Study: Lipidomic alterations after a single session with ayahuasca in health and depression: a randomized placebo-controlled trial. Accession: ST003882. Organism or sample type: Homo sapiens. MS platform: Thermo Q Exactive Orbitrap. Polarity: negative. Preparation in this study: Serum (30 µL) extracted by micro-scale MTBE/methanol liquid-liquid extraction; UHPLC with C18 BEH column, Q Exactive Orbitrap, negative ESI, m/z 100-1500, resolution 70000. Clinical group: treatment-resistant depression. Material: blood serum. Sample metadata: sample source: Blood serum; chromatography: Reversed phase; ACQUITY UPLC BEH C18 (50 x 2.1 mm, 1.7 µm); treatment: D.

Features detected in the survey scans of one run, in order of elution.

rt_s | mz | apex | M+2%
759 | 337.2056 | 2.5e5 | -
759 | 377.2182 | 2.5e5 | -
759 | 277.1292 | 2.3e5 | -
759 | 407.1478 | 2.2e5 | -
759 | 379.1978 | 2.2e5 | -
759 | 443.2284 | 2.1e5 | -
759 | 391.2337 | 1.8e5 | -
760 | 169.0506 | 2.6e5 | -
760 | 156.9907 | 2.4e5 | -
760 | 353.1993 | 2.0e5 | -
760 | 131.0713 | 1.8e5 | -
761 | 125.9947 | 4.3e5 | -
761 | 395.1661 | 3.0e5 | -
761 | 112.0769 | 2.6e5 | -
761 | 267.1238 | 2.5e5 | -
761 | 469.2213 | 2.4e5 | -
761 | 487.2548 | 2.3e5 | -
761 | 201.0768 | 5.6e5 | -
761 | 385.2596 | 2.7e5 | -
761 | 313.2747 | 2.5e5 | -
761 | 371.2800 | 2.4e5 | -
761 | 369.1683 | 2.3e5 | -
761 | 531.3174 | 2.2e5 | -
761 | 343.2487 | 2.1e5 | -
761 | 395.3527 | 2.0e5 | -
761 | 287.0449 | 1.9e5 | -
762 | 116.9209 | 3.8e5 | -
762 | 145.0869 | 2.3e5 | -
763 | 309.2050 | 3.6e5 | -
763 | 436.1822 | 3.4e5 | -
763 | 492.2091 | 2.7e5 | -
764 | 409.1634 | 5.1e5 | -
764 | 450.1983 | 4.7e5 | -
764 | 394.1733 | 4.7e5 | -
764 | 561.3265 | 4.4e5 | -
764 | 424.1794 | 4.2e5 | -
764 | 494.2242 | 3.9e5 | -
764 | 133.9917 | 3.9e5 | -
764 | 536.2711 | 3.8e5 | -
764 | 397.1618 | 3.5e5 | -
764 | 397.2445 | 3.4e5 | -
764 | 481.2210 | 3.3e5 | -
764 | 552.2658 | 3.3e5 | -
764 | 496.2403 | 3.3e5 | -
764 | 510.2552 | 3.3e5 | -
764 | 452.2137 | 3.1e5 | -
764 | 337.1061 | 3.0e5 | -
764 | 343.0369 | 2.8e5 | -
764 | 383.3166 | 2.8e5 | -
764 | 455.2053 | 2.7e5 | -
764 | 315.2539 | 2.5e5 | -
764 | 340.2938 | 2.5e5 | -
764 | 594.3130 | 2.4e5 | -
764 | 464.2134 | 2.2e5 | -
764 | 317.1242 | 2.2e5 | -
764 | 253.0848 | 2.7e5 | -
764 | 253.1077 | 2.2e5 | -
764 | 355.1115 | 2.2e5 | -
764 | 447.0354 | 2.1e5 | -
765 | 441.0177 | 5.4e5 | -
765 | 473.2828 | 4.1e5 | -
765 | 475.1744 | 2.5e5 | -
765 | 281.1748 | 1.9e5 | -
766 | 489.1913 | 2.5e5 | -
766 | 427.3064 | 2.4e5 | -
766 | 423.1792 | 4.4e5 | -
766 | 182.9499 | 2.3e5 | -
766 | 411.2152 | 2.2e5 | -
766 | 293.1159 | 1.6e5 | -
767 | 478.2291 | 3.4e5 | -
767 | 259.0823 | 2.6e5 | -
767 | 135.0452 | 2.6e5 | -
767 | 466.2290 | 2.4e5 | -
767 | 243.1963 | 2.0e5 | -
768 | 357.1320 | 2.6e5 | -
768 | 403.2698 | 2.4e5 | -
769 | 126.9050 | 3.1e5 | -
769 | 531.2815 | 2.7e5 | -
769 | 357.2283 | 2.6e5 | -
769 | 166.0873 | 2.1e5 | -
769 | 422.3017 | 2.0e5 | -
769 | 299.1133 | 2.0e5 | -
769 | 387.2390 | 1.9e5 | -
769 | 337.1423 | 3.7e5 | -
769 | 355.1528 | 3.2e5 | -
769 | 469.2213 | 3.1e5 | -
769 | 392.1563 | 3.0e5 | -
769 | 397.1996 | 3.0e5 | -
769 | 311.1499 | 2.9e5 | -
769 | 425.1948 | 2.7e5 | -
769 | 197.0819 | 2.7e5 | -
769 | 453.2262 | 2.5e5 | -
769 | 395.1475 | 2.4e5 | -
769 | 131.0713 | 2.4e5 | -
769 | 465.1897 | 2.4e5 | -
769 | 247.1186 | 2.2e5 | -
769 | 432.9505 | 2.1e5 | -
769 | 320.1097 | 2.0e5 | -
770 | 383.1436 | 4.9e5 | -
770 | 367.1526 | 3.8e5 | -
